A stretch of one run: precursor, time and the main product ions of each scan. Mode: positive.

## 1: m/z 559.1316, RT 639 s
Mass;I(rel)
133.0917;0.181
139.1089;0.143
184.0749;0.167
185.0788;0.218
186.9638;0.102
221.9957;0.109
225.0438;0.119
235.0488;0.109
235.0930;0.184
238.1095;0.130
250.0761;0.235
251.0888;0.147
265.1413;0.205
267.3257;0.099
268.3003;0.113
299.0707;0.140
300.3132;0.119
324.9767;0.102
367.0492;0.099
380.1793;0.099
384.7560;0.119
386.7645;0.167
391.7698;0.130
419.2771;0.116
438.8356;0.154
457.8232;0.119
479.7399;0.126
482.1932;0.126
504.2686;0.109
506.1736;0.140
506.3539;0.113
509.2905;0.191
536.3325;0.109
550.7322;0.106
557.2640;0.116
559.1340;1.000

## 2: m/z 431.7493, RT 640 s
Mass;I(rel)
81.0658;0.101
86.0964;0.168
125.0009;0.232
125.0210;0.131
141.0665;0.131
142.9809;0.107
153.0208;0.211
155.0009;0.147
156.0896;0.104
157.0118;0.133
163.0200;0.291
164.9760;0.099
165.0216;0.253
166.9998;0.165
168.0098;0.109
168.9994;0.141
178.9800;0.101
184.0734;1.000
189.0020;0.168
190.9229;0.128
193.0480;0.133
195.9364;0.104
205.0251;0.104
208.9512;0.157
209.0116;0.155
214.0358;0.101
230.0248;0.099
264.0485;0.131
264.9531;0.107
267.0694;0.101
269.1151;0.136
295.1385;0.107
361.1954;0.195
369.1950;0.144
383.1759;0.128
395.9219;0.117

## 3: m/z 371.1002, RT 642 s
Mass;I(rel)
77.0054;0.153
91.0547;0.104
97.0447;0.157
107.0525;0.116
117.0742;0.134
131.1176;0.123
178.9846;0.116
181.0226;0.101
182.0731;0.142
184.0679;0.179
187.1509;0.119
197.0845;0.205
199.1913;0.146
207.0291;0.138
207.1542;0.119
267.0007;0.388
267.1230;0.123
268.9752;0.123
281.0535;0.131
284.8531;0.119
285.0110;0.620
286.0067;0.317
287.0014;0.138
293.1120;0.116
295.8228;0.104
299.0643;0.313
303.0145;0.101
309.2126;0.101
309.9955;0.134
314.2794;0.104
331.1234;0.131
331.3000;0.649
350.3179;0.119
355.0735;1.000
355.2145;0.138
356.0670;0.325

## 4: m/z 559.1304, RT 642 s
Mass;I(rel)
170.8275;0.069
189.0505;0.044
198.0853;0.049
207.1762;0.057
209.1273;0.045
225.0648;0.086
226.0460;0.086
227.0417;0.069
229.9804;0.072
258.0141;0.052
267.9953;0.044
271.1168;0.047
276.2271;0.052
285.0174;0.052
294.0474;0.050
295.1494;0.049
310.2914;0.055
347.0439;0.071
352.7546;0.069
357.0606;0.047
357.8426;0.055
359.0721;0.049
367.1963;0.074
368.2130;0.050
373.1000;0.074
378.1996;0.049
394.7214;0.049
404.2240;0.050
405.2257;0.049
414.2782;0.057
492.7587;0.045
494.3428;0.071
499.1652;0.059
506.3588;0.059
531.6810;0.055
559.1353;1.000

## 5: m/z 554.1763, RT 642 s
Mass;I(rel)
118.9642;0.135
139.1142;0.150
161.9538;0.135
184.0709;0.250
207.0294;0.300
209.0764;0.169
223.0629;0.542
224.0664;0.338
225.0437;1.000
226.0421;0.142
227.0459;0.150
267.0020;0.381
268.9751;0.161
281.0511;0.185
283.0238;0.261
285.0085;0.269
287.0073;0.246
297.0811;0.219
299.0617;0.711
299.1068;0.142
317.2506;0.138
329.1620;0.158
343.0064;0.142
355.0775;0.615
356.0671;0.308
358.0748;0.138
360.0374;0.150
371.0955;0.900
373.0973;0.231
403.2074;0.142
417.0329;0.138
421.3709;0.161
464.3560;0.165
513.2217;0.158
528.9581;0.138
536.9925;0.323

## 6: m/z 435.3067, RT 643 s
Mass;I(rel)
97.1035;0.120
106.9899;0.094
112.9908;0.097
124.9977;0.129
142.9801;0.111
150.9759;0.097
153.0063;0.101
154.9766;0.099
155.0147;0.092
159.0101;0.219
163.0163;0.274
174.9902;0.129
176.9892;0.157
180.0682;0.088
184.0743;1.000
185.0807;0.180
192.0865;0.092
194.0214;0.088
197.0397;0.092
200.9739;0.117
201.0209;0.113
211.0298;0.101
214.9996;0.134
231.0005;0.115
231.0409;0.124
235.0773;0.097
246.9662;0.092
252.0914;0.097
264.2660;0.138
339.2936;0.088
360.1840;0.124
370.8597;0.097
375.2716;0.108
375.3141;0.094
425.8057;0.106
433.2619;0.104

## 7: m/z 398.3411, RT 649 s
Mass;I(rel)
83.0194;0.166
84.0848;0.147
85.1032;0.213
109.0976;0.185
124.9994;0.464
125.0955;0.156
139.0040;0.171
165.1621;0.161
174.0017;0.142
177.0936;0.199
184.0737;1.000
186.0399;0.152
193.0886;0.175
206.0192;0.171
209.0802;0.180
213.0413;0.175
213.9122;0.171
250.0729;0.218
264.2489;0.152
268.1260;0.156
271.1147;0.218
271.1561;0.166
293.0511;0.208
295.8219;0.156
299.0336;0.152
301.7690;0.152
321.2379;0.152
354.2894;0.166
354.8352;0.161
366.6767;0.175
371.2425;0.180
371.7436;0.156
378.2693;0.185
380.7527;0.156
381.7522;0.284
384.3128;0.166

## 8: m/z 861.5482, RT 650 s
Mass;I(rel)
86.0949;0.065
109.1043;0.068
124.1192;0.067
149.1288;0.062
159.1158;0.059
163.1515;0.060
184.0744;1.000
203.0337;0.073
219.2049;0.067
228.0918;0.057
243.2164;0.062
247.2458;0.085
283.2117;0.055
283.9973;0.135
305.9834;0.111
313.2716;0.148
336.9489;0.060
341.3034;0.143
372.6586;0.085
425.1484;0.059
478.3338;0.098
509.3598;0.057
599.4660;0.091
599.5015;0.159
600.5010;0.089
600.5244;0.083
601.5128;0.233
602.5269;0.098
603.5325;0.340
604.5335;0.127
817.7202;0.070
846.5295;0.063
846.6411;0.107
858.5964;0.094
859.6004;0.065
859.6341;0.073

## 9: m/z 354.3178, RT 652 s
Mass;I(rel)
81.0712;0.099
89.0415;0.069
97.1039;0.091
109.0983;0.094
113.0765;0.155
123.0402;0.113
129.0744;0.061
131.0893;0.102
164.0405;0.102
167.0708;0.083
168.0688;0.052
170.9972;0.097
184.0734;1.000
185.0807;0.108
189.1618;0.072
197.1326;0.146
236.2403;0.094
237.1250;0.064
239.2367;0.094
256.2629;0.102
263.0736;0.075
264.2686;0.210
265.2790;0.127
266.2658;0.064
284.2930;0.052
313.2451;0.080
313.2996;0.061
331.3051;0.439
332.3087;0.080
351.8310;0.044
352.2985;0.086

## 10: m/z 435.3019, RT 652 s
Mass;I(rel)
79.0526;0.092
103.0515;0.084
125.0026;0.236
129.0495;0.104
136.9834;0.090
137.0591;0.139
140.9853;0.154
155.0085;0.086
155.9763;0.086
159.0040;0.080
163.0101;0.123
174.9920;0.164
184.0735;1.000
189.0006;0.158
194.9941;0.096
211.0442;0.148
225.0244;0.078
225.0513;0.082
229.0272;0.080
254.0159;0.098
264.2743;0.078
265.0490;0.084
276.9924;0.084
291.0867;0.113
339.1071;0.086
340.1868;0.078
347.1676;0.078
391.3447;0.094
397.2726;0.098
419.2612;0.158
424.2785;0.107
426.2693;0.115
427.2971;0.172
427.7986;0.084
433.2542;0.193
435.3061;0.402

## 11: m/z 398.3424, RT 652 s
Mass;I(rel)
86.0947;0.121
111.0774;0.113
111.1236;0.163
121.0980;0.117
123.0425;0.110
144.9920;0.121
146.0092;0.156
148.9466;0.135
184.0729;1.000
185.0206;0.152
185.0722;0.174
191.0025;0.181
212.0330;0.135
222.2182;0.128
223.0018;0.106
223.0470;0.128
225.0970;0.110
228.9787;0.110
239.9961;0.103
247.1011;0.096
250.2587;0.138
267.1296;0.128
267.2634;0.103
284.0261;0.096
333.8416;0.135
335.2157;0.135
345.2327;0.113
353.2888;0.128
353.8467;0.128
361.1895;0.113
362.2427;0.110
380.2504;0.160
385.1851;0.131
389.2673;0.195
391.2545;0.135
391.8425;0.199

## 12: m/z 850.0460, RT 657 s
Mass;I(rel)
125.0007;0.085
131.0831;0.032
140.0814;0.037
142.1215;0.040
162.9102;0.036
166.0306;0.048
184.0736;1.000
185.0752;0.040
187.9800;0.031
245.9397;0.068
269.0826;0.043
285.1321;0.035
299.9233;0.070
357.2484;0.034
442.0919;0.037
531.9623;0.033
552.3473;0.031
623.5088;0.042
807.0029;0.035
808.0041;0.415
808.9896;0.093
834.5919;0.057
836.6177;0.113
837.6277;0.069
846.6638;0.057
847.3770;0.040
847.6269;0.031

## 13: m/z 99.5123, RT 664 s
Mass;I(rel)
78.9992;0.276
79.9987;0.059
83.9951;0.085
84.9958;0.116
88.0038;0.597
89.0017;0.202
92.9512;0.055
97.0101;1.000
97.0558;0.036
98.0087;0.116

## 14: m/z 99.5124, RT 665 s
Mass;I(rel)
79.9985;0.048
83.9986;0.041
88.0055;0.648
89.0007;0.197
97.0092;1.000
98.0076;0.350

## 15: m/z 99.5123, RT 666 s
Mass;I(rel)
78.9993;0.044
79.9970;0.065
84.9923;0.088
88.0042;0.695
89.0029;0.290
93.0035;0.043
97.0099;1.000
98.0082;0.302

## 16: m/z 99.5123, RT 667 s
Mass;I(rel)
78.9987;0.110
79.9955;0.060
88.0044;0.503
89.0041;0.069
97.0090;1.000
98.0056;0.181

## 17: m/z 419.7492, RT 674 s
Mass;I(rel)
86.0956;0.352
95.0864;0.167
102.0927;0.193
108.9583;0.156
123.0407;0.244
125.0003;0.182
140.9846;0.230
144.9607;0.163
151.0002;0.148
155.0101;0.174
156.9938;0.211
165.0153;0.152
167.0038;0.233
177.0199;0.148
182.9958;0.144
184.0718;1.000
189.0005;0.174
191.0031;0.148
195.0324;0.152
198.9188;0.144
201.0014;0.156
209.0098;0.163
213.0491;0.174
223.0343;0.222
225.0386;0.163
263.0546;0.248
266.0807;0.193
332.1752;0.193
337.1687;0.159
345.1815;0.174
353.1956;0.200
356.1670;0.159
358.1716;0.496
361.1668;0.248
362.1703;0.185
367.2038;0.159

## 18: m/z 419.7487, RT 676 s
Mass;I(rel)
86.0964;0.466
124.9996;0.123
140.9834;0.156
142.9779;0.092
154.9637;0.080
156.9966;0.092
163.0175;0.097
166.0609;0.133
167.0016;0.135
168.9950;0.096
179.0371;0.132
181.0215;0.099
182.9945;0.093
184.0725;1.000
185.0235;0.110
187.0029;0.093
189.0033;0.232
190.0283;0.109
193.0545;0.089
201.0022;0.083
203.0201;0.180
211.0263;0.219
223.0239;0.162
225.0160;0.084
227.0231;0.089
229.0374;0.079
237.0404;0.110
247.1028;0.073
253.0799;0.092
294.1103;0.104
337.1678;0.112
358.1748;0.122
359.1860;0.099
361.1684;0.392
371.7040;0.073
412.7969;0.079

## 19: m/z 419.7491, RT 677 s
Mass;I(rel)
86.0950;0.625
124.9987;0.400
135.9805;0.144
140.9888;0.115
153.0209;0.196
163.0178;0.198
167.0032;0.207
167.0336;0.125
171.0290;0.109
174.9910;0.127
177.0188;0.116
184.0729;1.000
185.0117;0.144
185.0744;0.165
189.0060;0.146
190.0191;0.124
191.0072;0.153
193.0560;0.107
194.9927;0.122
203.0208;0.176
211.0290;0.256
213.0143;0.109
219.0652;0.191
223.0302;0.169
227.0423;0.105
229.0334;0.196
257.9992;0.109
263.0612;0.275
265.0750;0.216
277.0719;0.116
358.1748;0.247
361.1700;0.353
362.1704;0.118
363.1713;0.245
364.1664;0.131
419.7499;0.118

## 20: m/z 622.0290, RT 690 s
Mass;I(rel)
102.9746;0.028
123.0113;0.034
124.9978;0.030
127.9909;0.031
171.8285;0.030
184.0737;0.031
207.9742;0.030
212.9129;0.090
214.9922;0.041
224.9160;0.029
226.9174;0.051
227.9226;0.048
228.9167;0.057
243.9415;0.028
246.9202;0.076
247.9313;0.037
248.9151;0.038
248.9805;0.066
249.8998;0.036
250.9108;0.061
254.9257;0.041
266.9301;0.031
289.9403;0.063
309.9563;0.064
311.9453;0.038
329.9527;0.058
330.9366;0.029
331.9570;0.029
347.9786;0.032
351.9551;0.046
393.9868;0.034
477.9879;0.053
479.0099;0.041
540.0030;0.123
558.0260;0.061
622.0260;1.000

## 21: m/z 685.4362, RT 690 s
Mass;I(rel)
113.0726;0.043
113.9805;0.048
124.0893;0.047
137.1377;0.040
149.0482;0.058
184.0744;0.124
187.1159;0.055
191.0614;0.037
216.0674;0.048
223.0656;0.073
233.1108;0.056
264.2646;0.051
278.9298;0.051
283.0323;0.038
300.0775;0.062
305.1115;0.049
308.1049;0.038
327.1405;0.032
340.9400;0.044
345.1612;0.049
353.2791;0.093
365.7242;0.055
370.3732;0.067
373.2035;0.040
376.8867;0.065
392.3087;0.044
431.4316;0.051
436.7904;0.040
439.1992;0.051
445.2259;0.038
552.1174;0.051
553.9688;0.038
643.5929;0.048
652.3970;0.041
675.4567;0.032
685.4316;1.000

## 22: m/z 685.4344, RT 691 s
Mass;I(rel)
121.0105;0.030
136.9721;0.043
152.0805;0.043
156.9891;0.054
184.0712;0.119
197.0755;0.066
224.0761;0.035
233.1193;0.049
235.1316;0.040
266.9966;0.032
267.1250;0.039
268.9803;0.027
277.9680;0.036
282.2709;0.032
337.2327;0.031
353.2789;0.034
371.1086;0.039
393.8824;0.036
405.3702;0.049
409.2264;0.039
441.2605;0.063
445.1919;0.030
445.3830;0.057
447.2943;0.031
458.4000;0.044
500.7338;0.053
524.9833;0.037
526.3327;0.034
555.3155;0.032
576.7744;0.041
619.4104;0.027
625.3857;0.027
678.2322;0.050
681.4753;0.035
683.3268;0.039
685.4349;1.000

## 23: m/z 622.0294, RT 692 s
Mass;I(rel)
164.9561;0.027
184.0745;0.075
201.9737;0.029
245.9304;0.049
247.9300;0.062
254.9257;0.028
269.9417;0.041
274.9382;0.027
285.9543;0.062
288.9297;0.047
289.9439;0.030
309.9495;0.041
311.9439;0.026
329.9628;0.037
331.9670;0.026
336.9538;0.047
353.9560;0.029
373.9697;0.027
391.9688;0.030
393.9695;0.034
398.9629;0.029
411.9753;0.049
455.9863;0.026
475.9963;0.032
477.9929;0.053
515.3326;0.033
519.9756;0.030
520.0099;0.037
521.4446;0.033
531.6021;0.036
540.0043;0.143
558.0161;0.056
619.4576;0.036
620.4000;0.028
620.4937;0.027
622.0288;1.000

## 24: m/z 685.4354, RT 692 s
Mass;I(rel)
95.0865;0.062
125.0198;0.048
137.0091;0.051
155.0252;0.039
165.0199;0.040
171.0120;0.037
184.0727;0.373
194.8241;0.047
196.0997;0.051
207.0636;0.062
210.1225;0.082
223.0689;0.039
251.1308;0.037
267.1232;0.040
309.1005;0.037
325.1604;0.042
346.6766;0.044
365.1484;0.054
372.1003;0.045
381.2329;0.040
431.0952;0.033
440.1979;0.062
497.2716;0.033
506.3622;0.034
522.7725;0.051
565.4141;0.044
612.1833;0.033
627.5872;0.042
659.5460;0.075
665.4488;0.065
665.4964;0.037
681.3853;0.037
683.2653;0.036
683.3378;0.045
683.4476;0.034
685.4335;1.000

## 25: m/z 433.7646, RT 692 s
Mass;I(rel)
86.0969;0.251
87.0804;0.098
87.0986;0.096
133.1039;0.103
140.9843;0.160
157.0132;0.170
163.0150;0.191
168.9973;0.127
174.9908;0.122
179.0016;0.120
184.0724;1.000
184.9876;0.120
189.0026;0.153
193.0029;0.112
193.0562;0.100
194.0057;0.110
195.0324;0.153
199.0315;0.105
203.0085;0.115
206.9645;0.100
207.0642;0.103
211.0358;0.199
213.0141;0.103
215.0263;0.105
219.0738;0.249
223.0208;0.139
225.0410;0.127
235.0990;0.134
263.0583;0.158
266.2842;0.098
350.1752;0.170
357.1888;0.096
358.1628;0.110
361.1763;0.175
391.2096;0.115
393.2570;0.105

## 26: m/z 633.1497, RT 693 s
Mass;I(rel)
95.0900;0.060
150.0417;0.031
160.9790;0.034
161.1386;0.041
167.0544;0.091
209.0130;0.065
220.2177;0.040
225.0610;0.071
226.0456;0.040
231.0317;0.031
241.0351;0.038
269.8418;0.033
282.0515;0.034
285.0056;0.085
286.1137;0.035
287.0098;0.031
303.0119;0.038
307.0333;0.032
313.1642;0.034
345.1460;0.032
354.1343;0.038
355.0672;0.088
356.0750;0.047
360.0315;0.033
361.0237;0.039
371.0952;0.032
372.0742;0.030
372.1079;0.034
373.0580;0.034
373.0950;0.032
420.2539;0.047
433.2355;0.036
447.1251;0.048
527.3386;0.033
629.3169;0.033
633.1480;1.000

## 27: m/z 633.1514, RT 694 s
Mass;I(rel)
86.0939;0.038
87.0412;0.036
105.0685;0.032
132.0794;0.044
139.1021;0.039
209.0781;0.041
224.0648;0.047
225.0436;0.061
227.0519;0.037
233.1911;0.030
239.1162;0.032
249.1365;0.033
250.9820;0.033
251.0692;0.029
267.9898;0.035
286.0089;0.038
287.0089;0.035
291.9451;0.032
299.0619;0.046
300.0570;0.033
321.2383;0.033
325.9931;0.032
343.0228;0.031
356.0671;0.057
357.0677;0.071
361.0285;0.056
371.0979;0.075
372.1014;0.041
373.0995;0.109
375.0866;0.059
429.1043;0.030
448.1240;0.046
539.0555;0.040
618.1250;0.044
631.3398;0.040
633.1525;1.000

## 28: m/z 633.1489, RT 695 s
Mass;I(rel)
95.0857;0.060
121.0624;0.074
123.0392;0.070
129.0699;0.066
150.0698;0.097
154.0486;0.066
156.9560;0.064
163.0732;0.074
165.0920;0.062
189.9222;0.062
202.0047;0.060
207.0350;0.109
224.0603;0.070
225.0412;0.115
233.1876;0.070
285.1333;0.107
301.0527;0.064
313.1729;0.068
337.1337;0.074
372.1048;0.062
373.1077;0.095
375.0840;0.062
376.2964;0.062
409.1763;0.066
415.1216;0.081
425.0230;0.091
447.1153;0.125
465.4036;0.066
535.8202;0.072
544.4904;0.062
585.4284;0.070
595.6722;0.115
629.5584;0.062
631.3656;0.062
631.4457;0.066
633.1581;1.000

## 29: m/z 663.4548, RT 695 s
Mass;I(rel)
111.0889;0.071
124.0895;0.060
162.1382;0.075
184.0698;0.062
228.0407;0.060
233.0459;0.068
235.0901;0.082
251.0493;0.093
289.1461;0.071
293.1283;0.060
327.0739;0.369
328.0790;0.117
382.2814;0.084
383.1402;0.188
384.1466;0.073
384.4524;0.060
417.1898;0.079
421.1785;0.071
437.8245;0.060
439.1560;0.088
439.2078;0.117
440.2195;0.194
441.2137;0.073
479.3354;0.060
480.7673;0.062
487.2608;0.080
495.2624;1.000
496.2772;0.161
551.3218;0.380
552.3304;0.077
553.3555;0.077
602.3049;0.062
607.3849;0.269
608.3917;0.137
661.4819;0.099
663.4489;0.512

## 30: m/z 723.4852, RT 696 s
Mass;I(rel)
125.0002;0.110
137.0552;0.051
184.0739;1.000
186.0715;0.076
251.0426;0.061
252.0547;0.083
327.0768;0.229
337.2813;0.061
340.3049;0.079
363.2857;0.071
364.2587;0.073
365.2693;0.062
383.1438;0.268
384.1434;0.184
439.2045;0.097
440.2096;0.082
495.2676;0.476
496.2689;0.244
497.2775;0.101
548.6719;0.055
551.3271;0.198
552.3287;0.115
554.5161;0.058
607.3918;0.130
608.3829;0.069
663.4479;0.870
664.4512;0.460
665.4432;0.069
665.4941;0.073
685.4424;0.438
685.7411;0.055
686.4343;0.265
686.4850;0.065
687.4393;0.130
720.5921;0.141
721.6021;0.153

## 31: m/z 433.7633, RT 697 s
Mass;I(rel)
86.0984;0.151
116.9803;0.069
124.9990;0.140
130.9978;0.106
137.0984;0.089
140.9830;0.132
144.9947;0.098
151.0011;0.082
153.0016;0.132
163.0053;0.066
165.0228;0.109
170.9788;0.126
174.9985;0.093
181.0234;0.135
183.0246;0.089
183.0474;0.071
184.0254;0.092
184.0753;1.000
184.9831;0.071
185.0827;0.093
194.9818;0.069
209.0145;0.118
211.0240;0.113
214.9862;0.066
215.9089;0.092
223.0250;0.119
238.0796;0.066
242.0216;0.066
249.0400;0.084
263.1016;0.074
305.1053;0.081
317.0901;0.071
363.1637;0.095
364.1804;0.095
365.1764;0.068
427.3081;0.087

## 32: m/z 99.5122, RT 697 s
Mass;I(rel)
76.9336;0.119
78.9992;0.227
87.9825;0.108
88.0041;0.792
89.0022;0.377
93.9992;0.269
97.0093;1.000
98.0070;0.341

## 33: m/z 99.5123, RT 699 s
Mass;I(rel)
78.8825;0.071
78.9986;0.061
88.0043;0.804
89.0032;0.233
97.0087;1.000

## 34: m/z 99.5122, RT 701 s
Mass;I(rel)
78.9977;0.210
79.9995;0.064
84.9952;0.052
87.0085;0.045
88.0045;0.324
89.0008;0.129
96.9872;0.064
97.0090;1.000
98.0033;0.111

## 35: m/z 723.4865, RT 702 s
Mass;I(rel)
95.0830;0.050
133.1019;0.058
184.0746;0.562
185.0770;0.100
186.0805;0.113
232.1588;0.050
236.1289;0.053
251.0414;0.087
262.8506;0.070
307.1118;0.089
327.0769;0.641
328.0811;0.072
383.1377;0.506
384.1443;0.288
393.2263;0.059
439.1995;0.624
440.2068;0.134
440.3680;0.053
442.1912;0.055
450.2466;0.054
495.2691;0.984
496.2720;0.260
497.2637;0.079
551.3273;0.665
552.3282;0.176
607.3922;0.296
608.3917;0.086
663.4533;1.000
664.4604;0.561
665.4536;0.109
683.2996;0.063
685.4332;0.826
686.4389;0.225
720.5863;0.246
721.4694;0.124
721.5958;0.092

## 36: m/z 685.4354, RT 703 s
Mass;I(rel)
120.1044;0.030
175.1546;0.023
183.0289;0.013
184.0560;0.014
184.0762;0.032
189.0078;0.021
222.1264;0.012
223.0685;0.012
225.0476;0.012
225.1099;0.021
228.0991;0.020
233.1169;0.016
233.9827;0.020
277.1429;0.015
297.1255;0.012
317.1536;0.015
333.1598;0.018
343.0000;0.022
348.0822;0.021
355.0687;0.018
359.0193;0.018
367.2098;0.016
371.1156;0.016
384.1041;0.021
407.1989;0.019
415.2648;0.016
418.9865;0.016
429.0934;0.016
504.0208;0.015
586.9138;0.016
623.6228;0.018
635.5262;0.014
665.4763;0.013
667.4262;0.016
683.7429;0.018
685.4371;1.000

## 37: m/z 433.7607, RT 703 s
Mass;I(rel)
86.0965;0.191
95.0866;0.069
111.0431;0.066
112.9869;0.103
125.0003;0.344
140.9851;0.160
142.9771;0.126
152.9812;0.065
153.0210;0.083
153.9938;0.102
163.0135;0.295
167.0033;0.083
168.0685;0.065
171.0125;0.106
181.0279;0.199
183.9853;0.068
184.0737;1.000
189.0063;0.069
192.0392;0.089
206.1951;0.066
213.0114;0.080
221.0141;0.095
226.0575;0.068
233.0346;0.069
243.0594;0.071
251.1270;0.072
257.0805;0.087
263.0617;0.099
272.9935;0.095
358.1613;0.074
361.1655;0.102
362.1714;0.112
363.1654;0.148
366.0439;0.065
383.2508;0.068
425.7964;0.089

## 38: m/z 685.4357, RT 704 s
Mass;I(rel)
86.0961;0.020
122.0947;0.022
149.1349;0.025
178.9988;0.025
184.0714;0.077
186.0657;0.016
186.0885;0.019
192.0739;0.020
207.0367;0.019
210.0830;0.019
221.1443;0.021
222.0851;0.020
223.0635;0.026
224.0703;0.016
273.7470;0.026
285.0115;0.013
300.0764;0.013
301.7890;0.018
309.2420;0.021
325.1981;0.022
326.8823;0.014
327.0819;0.018
350.1988;0.015
359.0386;0.033
369.1843;0.019
369.3464;0.016
372.1095;0.016
429.0757;0.023
440.2090;0.013
566.7341;0.017
573.2646;0.015
599.9534;0.022
642.0085;0.015
682.4544;0.022
683.6280;0.015
685.4352;1.000

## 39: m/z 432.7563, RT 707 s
Mass;I(rel)
86.0964;0.108
121.1032;0.054
124.9992;0.170
131.0016;0.056
131.0802;0.063
140.9843;0.097
163.0114;0.100
167.0167;0.064
167.0414;0.083
171.0482;0.119
181.0198;0.069
182.0375;0.061
182.9876;0.064
184.0735;1.000
184.9842;0.053
185.0108;0.069
185.0774;0.095
189.0043;0.139
191.0398;0.072
201.0230;0.062
213.0018;0.057
226.0631;0.053
234.0780;0.057
251.1127;0.054
260.0934;0.057
262.2509;0.080
264.2669;0.082
274.1012;0.070
302.1570;0.056
306.0969;0.083
341.1712;0.063
358.1730;0.055
389.7949;0.057
419.2675;0.082
424.2978;0.059
426.3206;0.057

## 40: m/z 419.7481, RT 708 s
Mass;I(rel)
86.0985;0.362
87.1005;0.129
125.0007;0.294
129.0660;0.103
142.9998;0.127
149.9926;0.105
153.0209;0.139
155.0034;0.101
163.0130;0.157
165.0249;0.135
169.0148;0.135
179.0229;0.101
183.0083;0.119
184.0738;1.000
185.0118;0.121
186.9796;0.135
189.0014;0.147
191.0368;0.151
199.0549;0.099
201.0011;0.139
203.0210;0.103
205.0233;0.103
211.0230;0.101
217.9919;0.093
219.0260;0.135
223.0303;0.163
237.0493;0.183
249.0895;0.103
250.9662;0.099
301.1503;0.099
352.6641;0.121
357.1418;0.095
358.1825;0.119
361.1628;0.241
378.7201;0.097
419.7516;0.145

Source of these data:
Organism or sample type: Homo sapiens
Mass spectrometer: maXis 4G
Preparation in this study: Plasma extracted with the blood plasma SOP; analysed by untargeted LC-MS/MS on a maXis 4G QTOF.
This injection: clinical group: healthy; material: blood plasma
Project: Nobel twin study blood plasma
Accession: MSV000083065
